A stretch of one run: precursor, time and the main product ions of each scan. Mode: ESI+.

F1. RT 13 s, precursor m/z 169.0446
# mass/charge,Intensity
68.9837,71
84.9617,999
86.9944,150
88.9560,65
95.0612,144
98.9754,73
99.0333,51
102.9721,110
105.0042,87
124.0776,75
128.0228,51
134.0619,272
136.9326,68
154.9442,56

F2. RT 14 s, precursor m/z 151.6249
# mass/charge,Intensity
58.0687,355
67.0573,171
68.9844,306
84.0821,999
86.9955,393
98.9762,311
105.0051,256
110.0108,135
110.9755,124
114.1289,272
128.0196,192
128.1464,225
135.0326,389
141.1405,321

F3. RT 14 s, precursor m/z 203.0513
# mass/charge,Intensity
82.0672,87
84.0463,90
84.0830,136
102.0570,160
110.0712,94
114.0682,999
116.0722,129
128.0723,515
142.0527,94
142.0886,205
144.0659,96
156.0672,155
156.1031,88
161.0296,119

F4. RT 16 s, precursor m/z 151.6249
# mass/charge,Intensity
68.9842,269
80.0528,92
82.0411,99
84.0828,415
86.9947,128
98.9771,220
110.0363,728
110.9750,103
114.1295,251
128.0218,163
128.1457,173
135.0315,999
136.0131,112
141.1418,172

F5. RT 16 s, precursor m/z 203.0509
# mass/charge,Intensity
70.0682,84
84.0827,111
98.0607,99
98.9754,97
99.0445,87
102.0566,163
114.0676,999
114.0935,84
122.0606,67
128.0733,426
138.0566,93
142.0896,142
144.0659,135
156.0655,190

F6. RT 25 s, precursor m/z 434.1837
# mass/charge,Intensity
112.1104,86
127.0887,182
169.0980,484
170.1040,92
193.0535,70
201.0697,287
235.0621,83
257.2000,83
272.1456,147
323.1607,172
374.1671,94
392.1755,222
416.1776,151
434.1894,999

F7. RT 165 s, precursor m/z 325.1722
# mass/charge,Intensity
125.0732,157
126.0564,275
138.0799,64
157.0971,72
186.0697,69
189.1013,82
207.1143,619
207.8750,64
208.1153,100
209.0956,66
225.1250,999
226.1297,78
244.9181,68
307.1660,163

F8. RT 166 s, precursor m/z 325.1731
# mass/charge,Intensity
82.0660,38
125.0730,125
126.0567,54
182.0529,61
184.0762,38
188.9166,75
189.0888,42
207.1155,260
225.1238,270
226.1263,113
239.1214,47
280.9377,39
307.1672,97
325.1768,999

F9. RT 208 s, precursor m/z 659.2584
# mass/charge,Intensity
114.0660,41
163.0613,46
309.1220,52
329.1504,188
334.1198,85
335.1390,169
336.1395,97
452.2021,41
474.1981,214
475.2075,160
615.2795,999
616.2847,431
617.2889,137
633.3007,54

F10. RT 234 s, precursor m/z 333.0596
# mass/charge,Intensity
145.1029,403
184.1193,373
242.1231,408
257.1310,621
285.1278,999

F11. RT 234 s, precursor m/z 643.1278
# mass/charge,Intensity
333.0642,999
334.0659,190
335.0602,47
524.2432,41
542.2523,635
543.2557,195
544.2520,54

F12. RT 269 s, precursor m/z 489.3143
# mass/charge,Intensity
105.0710,247
119.0875,349
133.1018,275
145.1016,348
147.1180,263
157.1022,374
159.1187,439
161.1334,577
171.1181,310
173.1343,668
175.1491,269
353.2485,372
371.2592,999
407.2993,281

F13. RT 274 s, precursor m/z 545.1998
# mass/charge,Intensity
355.2639,270
393.2115,214
411.2218,682
412.2274,221
429.2319,645
430.2370,156
447.2432,498
465.2504,169
491.1830,134
509.1903,184
527.1992,999
528.2023,303
529.2037,133
543.3342,207

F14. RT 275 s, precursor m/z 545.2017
# mass/charge,Intensity
355.2663,104
393.2120,127
411.2218,270
412.2238,109
429.2332,318
429.3001,80
430.2328,77
447.2393,260
465.2540,109
509.1877,143
527.2004,560
528.2007,141
543.3291,999
545.2079,215

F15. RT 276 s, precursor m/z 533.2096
# mass/charge,Intensity
142.9405,999
144.9372,77
413.2669,104
414.2683,57
417.2388,162
418.2423,45
435.2520,62
533.2155,144

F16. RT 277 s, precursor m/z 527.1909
# mass/charge,Intensity
393.2117,321
394.2138,152
411.2212,999
412.2244,245
429.2319,863
430.2351,264
447.2422,469
448.2456,169
465.2541,149
491.1749,105
492.1789,92
509.1885,252
525.2867,87
525.3165,101

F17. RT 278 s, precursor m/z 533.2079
# mass/charge,Intensity
142.9400,999
144.9371,50
413.2658,138
417.2391,189
418.2387,61
435.2445,81

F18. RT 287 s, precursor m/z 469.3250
# mass/charge,Intensity
147.1194,91
159.1183,178
161.1339,96
355.2643,601
356.2669,129
411.2226,250
412.2285,94
429.2318,519
430.2345,177
431.2775,360
447.2428,999
448.2435,236
465.2535,623
466.2572,213

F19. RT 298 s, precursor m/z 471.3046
# mass/charge,Intensity
121.1029,104
133.1025,166
135.0810,106
147.1199,116
159.1190,156
173.1347,132
187.1495,190
189.1659,134
355.2701,106
429.2336,225
431.2776,999
432.2810,206
447.2433,423
448.2494,147

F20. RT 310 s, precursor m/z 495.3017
# mass/charge,Intensity
119.0876,18
187.1547,13
429.2414,19
451.2361,19
495.3087,999

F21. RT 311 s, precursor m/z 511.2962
# mass/charge,Intensity
121.1027,17
159.1220,45
161.1320,23
187.1507,26
229.1555,21
243.1414,19
257.1555,19
271.1646,36
437.3058,49
455.3189,25
467.3050,20
509.2855,156
509.3187,81
511.3019,999

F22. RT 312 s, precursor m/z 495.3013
# mass/charge,Intensity
135.1240,382
159.1167,392
177.1610,377
425.3258,387
447.2420,999
453.2580,495
465.2587,759

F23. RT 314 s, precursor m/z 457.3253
# mass/charge,Intensity
107.0869,423
133.1030,543
147.1186,507
159.1181,784
161.1344,732
163.1500,439
173.1336,601
175.1499,610
187.1504,999
189.1651,617
201.1646,508
227.1816,503
233.1555,532
439.3206,434

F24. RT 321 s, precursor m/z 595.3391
# mass/charge,Intensity
124.0778,45
180.1034,999
181.1052,110
303.1722,388
304.1745,68

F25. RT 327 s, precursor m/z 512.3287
# mass/charge,Intensity
153.0924,23
413.2360,29
431.2425,27
432.2478,25
447.2449,43
449.2683,39
465.2574,42
509.2875,23
512.3359,999

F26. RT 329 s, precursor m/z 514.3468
# mass/charge,Intensity
395.2233,90
413.2391,254
429.2356,204
431.2480,374
432.2575,112
447.2420,186
448.2445,180
449.2560,380
465.2478,170
467.2670,95
484.3465,75
511.2973,173
511.3381,130
512.3383,999

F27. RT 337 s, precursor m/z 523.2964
# mass/charge,Intensity
418.2422,49
431.2455,57
449.2551,104
452.2582,47
505.2968,115
523.3031,999

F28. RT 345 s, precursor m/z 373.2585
# mass/charge,Intensity
93.0707,57
107.0887,63
109.1012,48
147.1179,100
161.1324,88
173.1366,50
185.1312,63
193.1262,50
199.1498,72
201.1658,55
213.1638,102
276.8857,58
355.2634,100
373.2560,999

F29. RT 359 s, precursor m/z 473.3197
# mass/charge,Intensity
80.9504,132
149.1326,86
177.1646,270
395.2235,265
413.2409,427
415.2812,613
416.2919,159
431.2490,999
432.2517,94
437.2676,260
438.2686,106
449.2581,624
467.2675,284
468.2733,87

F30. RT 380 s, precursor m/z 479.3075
# mass/charge,Intensity
386.8390,20
479.3140,999

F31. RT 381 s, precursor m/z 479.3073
# mass/charge,Intensity
479.3122,999

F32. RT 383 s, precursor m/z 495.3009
# mass/charge,Intensity
184.0732,407
493.2962,999

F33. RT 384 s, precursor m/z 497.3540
# mass/charge,Intensity
90.9790,31
135.1194,42
163.1472,47
191.1765,30
201.1707,47
280.9153,31
495.3078,537
497.3609,999

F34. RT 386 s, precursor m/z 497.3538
# mass/charge,Intensity
233.1550,42
386.8436,42
495.2566,40
495.3060,369
497.3594,999

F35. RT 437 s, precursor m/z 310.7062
# mass/charge,Intensity
91.0552,87
97.9934,123
107.0872,173
109.1018,168
133.1045,126
135.1198,117
147.1186,121
149.1341,135
175.1496,115
189.1652,87
222.1531,241
231.1597,561
240.1655,999
249.1676,210

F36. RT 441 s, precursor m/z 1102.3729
# mass/charge,Intensity
481.3668,254
482.3700,112
644.0111,999
645.0153,122

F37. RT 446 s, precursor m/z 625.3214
# mass/charge,Intensity
477.9902,52
540.0060,120
622.0286,999
623.0317,258

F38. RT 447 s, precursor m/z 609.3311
# mass/charge,Intensity
136.9189,31
479.3590,42
502.9840,36
567.3096,36
607.3164,39
609.3394,999

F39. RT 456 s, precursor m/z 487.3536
# mass/charge,Intensity
263.0431,446
319.1097,409
320.1141,382
375.1720,999
376.1723,471
485.3280,232

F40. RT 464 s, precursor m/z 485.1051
# mass/charge,Intensity
80.9468,999

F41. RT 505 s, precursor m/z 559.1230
# mass/charge,Intensity
80.9508,940
283.2600,999

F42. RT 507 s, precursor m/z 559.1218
# mass/charge,Intensity
80.9496,47
559.1301,999

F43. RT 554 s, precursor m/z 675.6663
# mass/charge,Intensity
97.1020,92
111.0856,59
111.1164,83
125.1304,69
177.1657,63
184.8894,95
212.2020,67
226.2172,89
303.3059,158
304.3079,64
321.3174,289
322.3186,59
338.3428,999
339.3450,172

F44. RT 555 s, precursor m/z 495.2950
# mass/charge,Intensity
109.1019,39
162.9068,39
184.8934,116
185.8880,36
195.1113,36
197.0769,36
252.8774,48
284.8178,42
493.2379,42
495.3007,999

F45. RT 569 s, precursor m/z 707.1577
# mass/charge,Intensity
80.9511,29
90.9793,25
184.8915,40
209.0765,31
285.0140,29
287.0055,29
346.7899,24
707.1678,999

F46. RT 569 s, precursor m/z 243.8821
# mass/charge,Intensity
74.9390,77
107.0631,99
124.0890,999
135.9719,55
148.0889,249
165.1160,80
184.8924,124
192.8762,63
194.8705,54
210.8854,98
228.8914,89

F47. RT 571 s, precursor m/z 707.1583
# mass/charge,Intensity
73.0476,8
80.9485,13
184.8894,10
223.0651,18
225.0476,8
287.0023,8
299.0669,12
301.0593,13
355.0703,16
356.0750,10
357.0688,34
359.0258,12
361.0305,13
707.1683,999

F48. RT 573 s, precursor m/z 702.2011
# mass/charge,Intensity
223.0649,321
225.0465,163
281.0489,109
285.0103,363
299.0616,343
300.0643,162
341.0160,143
355.0707,999
356.0710,278
359.0305,244
371.1045,245
429.0898,233

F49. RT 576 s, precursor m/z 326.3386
# mass/charge,Intensity
74.0614,41
115.9696,33
116.9748,38
126.9694,63
215.8897,132
228.8962,67
230.8730,56
233.9005,94
238.8783,41
243.8872,94
251.9102,44
261.8955,87
284.3323,63
326.3425,999

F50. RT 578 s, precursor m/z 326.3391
# mass/charge,Intensity
115.9649,60
116.9727,93
215.8918,132
220.8702,85
228.8943,64
230.8663,113
233.9027,156
234.9003,65
238.8848,86
243.8855,181
261.8959,130
263.8942,51
284.3293,111
326.3421,999

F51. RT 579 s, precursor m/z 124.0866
# mass/charge,Intensity
79.0568,103
106.0675,121
107.0740,84
116.9727,46
120.0828,161
121.0919,337
122.0982,999
124.0890,99

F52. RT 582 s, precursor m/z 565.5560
# mass/charge,Intensity
132.9876,62
184.8916,48
242.8491,47
281.2953,111
282.2801,999
283.2840,301
284.8148,120
299.3060,188
309.3255,155
310.3125,813
311.3149,182
312.3212,45
327.3371,154
563.4085,50

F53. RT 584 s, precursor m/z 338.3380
# mass/charge,Intensity
69.0721,515
83.0880,796
93.0724,487
95.0872,498
97.0664,566
97.1029,999
100.0774,569
107.0871,612
114.0933,577
121.1018,572
135.1177,751
149.1336,606
303.3036,443
321.3161,511

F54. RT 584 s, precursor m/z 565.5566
# mass/charge,Intensity
80.9462,65
184.8916,55
242.8490,63
281.2937,168
282.2803,999
283.2814,271
284.8136,75
299.3075,266
309.3262,139
310.3127,875
311.3142,330
327.3392,363
563.3943,61
565.5643,127

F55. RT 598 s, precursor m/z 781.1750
# mass/charge,Intensity
73.0498,16
223.0655,22
299.0649,20
300.0653,18
301.0589,23
355.0696,62
356.0734,35
357.0687,46
358.0718,22
359.0309,19
361.0338,18
371.1016,22
372.1047,16
781.1866,999

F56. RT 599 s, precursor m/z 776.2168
# mass/charge,Intensity
223.0666,296
225.0480,184
281.0528,185
285.0124,197
299.0647,306
341.0169,156
355.0699,999
356.0740,263
357.0688,254
359.0279,290
360.0339,135
371.0992,313
372.1044,146
429.0872,282

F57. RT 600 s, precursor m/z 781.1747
# mass/charge,Intensity
149.0476,554
167.0583,575
223.0682,557
284.8123,365
285.0119,362
298.0891,389
299.0667,716
341.0166,389
355.0709,999
356.0762,684
357.0699,978
359.0726,386
360.0335,362
361.0235,519

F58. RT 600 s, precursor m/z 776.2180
# mass/charge,Intensity
223.0639,141
281.0522,201
299.0624,202
300.0641,110
355.0713,999
356.0671,319
357.0704,205
359.0292,284
371.1037,137
372.1035,101
373.0999,106
429.0899,217
430.0975,116
445.1209,157

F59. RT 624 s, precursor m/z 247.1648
# mass/charge,Intensity
74.9391,52
76.9361,57
107.0632,64
117.9588,62
124.0889,999
125.0882,93
135.9714,53
145.9660,70
148.0892,364
149.0950,51
165.1100,73
194.8712,77
204.8708,53
212.8821,112

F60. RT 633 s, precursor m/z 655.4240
# mass/charge,Intensity
445.2735,347
446.2770,90
460.2963,999
461.2995,332
462.3005,73

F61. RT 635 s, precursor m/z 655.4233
# mass/charge,Intensity
123.0454,44
189.0488,40
190.9095,52
223.0965,55
445.2724,269
446.2764,63
460.2964,770
461.2970,190
462.3016,62
655.4329,999

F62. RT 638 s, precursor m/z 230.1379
# mass/charge,Intensity
95.0874,82
101.9652,54
107.0617,140
109.0676,53
118.9685,357
119.9753,118
121.9764,52
128.9648,105
147.9527,58
148.0881,999
149.0898,89
172.0876,72
189.1148,51
230.1409,680

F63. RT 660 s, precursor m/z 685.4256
# mass/charge,Intensity
190.9022,38
265.1045,44
311.1508,40
519.2592,40
627.5632,45
683.3992,59
685.4357,999

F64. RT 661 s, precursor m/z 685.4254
# mass/charge,Intensity
80.9488,999
123.0427,839
132.9875,969
209.0810,929
257.0850,849

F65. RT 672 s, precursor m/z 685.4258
# mass/charge,Intensity
685.4355,999

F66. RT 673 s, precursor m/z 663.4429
# mass/charge,Intensity
383.1380,50
439.2039,376
440.2078,107
495.2678,999
496.2722,308
497.2823,89
551.3289,887
552.3322,293
607.3909,383
608.3929,216
609.3972,46
663.4519,222

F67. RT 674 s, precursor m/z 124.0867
# mass/charge,Intensity
77.0405,87
79.0548,111
106.0661,319
107.0761,165
120.0818,56
121.0900,459
122.0983,999
124.0885,157

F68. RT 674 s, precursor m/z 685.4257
# mass/charge,Intensity
685.4358,999

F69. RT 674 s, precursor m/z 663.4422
# mass/charge,Intensity
383.1418,58
439.2067,252
440.2118,93
495.2675,999
496.2714,344
497.2723,51
551.3298,662
552.3322,248
553.3340,58
607.3900,380
608.3965,134
609.4065,48

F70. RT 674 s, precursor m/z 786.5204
# mass/charge,Intensity
122.0978,279
123.0993,40
124.0885,999
125.0902,84
439.2055,41
495.2666,276
496.2652,70
551.3293,378
552.3299,118
607.3898,438
608.3954,182
663.4533,245
664.4639,200
665.4584,72

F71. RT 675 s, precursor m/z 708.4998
# mass/charge,Intensity
226.9515,64
439.2042,168
495.2671,743
496.2713,244
551.3303,999
552.3373,323
553.3362,55
607.3920,972
608.3931,323
609.3997,94
663.4543,777
664.4554,380
665.4835,55
705.5643,70

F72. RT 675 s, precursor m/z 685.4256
# mass/charge,Intensity
685.4361,999

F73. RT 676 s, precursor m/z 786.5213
# mass/charge,Intensity
122.0986,253
124.0889,999
125.0907,87
226.9537,45
495.2610,153
496.2723,78
551.3276,354
552.3346,155
607.3903,331
608.3979,213
663.4585,311
664.4592,170

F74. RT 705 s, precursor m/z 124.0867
# mass/charge,Intensity
77.0403,125
79.0555,62
80.0588,42
105.0475,51
106.0659,210
107.0752,160
120.0847,83
121.0897,311
122.0978,999
124.0872,86

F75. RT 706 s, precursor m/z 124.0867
# mass/charge,Intensity
79.0570,171
105.0465,67
106.0661,324
107.0750,234
120.0823,160
121.0906,482
122.0983,999
124.0833,135

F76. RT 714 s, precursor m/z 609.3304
# mass/charge,Intensity
132.9901,52
158.9667,50
159.0357,36
181.0836,36
195.1013,42
200.9531,65
219.1033,44
226.9505,85
251.1238,37
283.1132,47
606.4169,54
607.3335,98
607.3908,42
609.3381,999

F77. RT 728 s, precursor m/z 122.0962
# mass/charge,Intensity
77.0409,49
79.0561,146
80.0545,15
81.0717,48
83.0618,10
94.0672,17
95.0520,21
105.0472,34
106.0667,227
107.0743,197
108.0774,11
120.0825,113
122.0981,999

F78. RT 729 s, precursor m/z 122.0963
# mass/charge,Intensity
66.0483,10
77.0406,62
79.0563,147
80.0585,12
81.0715,30
92.0512,12
94.0669,19
95.0513,27
105.0459,37
106.0670,241
107.0741,242
108.0784,19
120.0824,105
122.0978,999

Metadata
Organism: Mus musculus
Instrument: maXis
Study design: Tyrosine hydroxylase (TH)-expressing gut-associated neurons in mice were chemogenetically activated with an excitatory DREADD and C21, compared with control virus mice. Fecal samples were collected before and during treatment, and cecal contents at the end, for untargeted metabolomics.
This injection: genotype: TH-Cre; treatment: activating DREADD virus with C21; time: before C21; material: feces
Accession: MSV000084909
